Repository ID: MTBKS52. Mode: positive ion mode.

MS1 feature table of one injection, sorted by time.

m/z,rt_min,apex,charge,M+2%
130.973,12.95,1.1e1,-,-
158.964,12.96,3.4e1,-,-
142.991,12.96,1.7e1,-,-
338.266,12.98,4.6e1,-,-
140.997,12.98,2.8e1,-,-
112.126,12.98,7.1e0,-,-
182.965,12.99,2.8e1,-,-
117.965,12.99,1.3e1,-,-
114.019,13.00,8.1e0,-,-
896.458,13.01,1.1e1,-,-
144.984,13.01,1.1e1,-,-
149.024,13.01,1.0e1,-,-
693.404,13.02,7.1e0,-,-
243.885,13.04,2.4e1,-,-
891.481,13.04,8.1e0,-,-
113.018,13.05,2.8e1,-,-
138.981,13.05,1.0e1,-,-
139.991,13.06,5.9e1,-,-
895.437,13.06,2.4e1,-,-
549.388,13.06,2.4e1,-,-
142.995,13.06,1.1e1,-,-
115.970,13.06,2.8e1,-,-
182.969,13.06,2.6e1,-,-
128.956,13.06,1.0e1,-,-
532.239,13.06,9.1e0,-,-
141.989,13.07,3.7e1,-,-
137.973,13.07,1.1e1,-,-
158.008,13.08,1.9e1,-,-
223.988,13.10,2.7e1,-,-
101.014,13.10,8.1e0,-,-
111.988,13.12,1.3e1,-,-
154.965,13.12,1.2e1,-,-
158.966,13.13,3.2e1,-,-
165.989,13.13,1.7e1,-,-
117.962,13.13,9.5e0,-,-
130.974,13.13,7.1e0,-,-
453.760,13.14,1.5e1,-,-
130.018,13.14,7.1e0,-,-
184.985,13.15,5.8e1,-,-
243.881,13.15,2.7e1,-,-
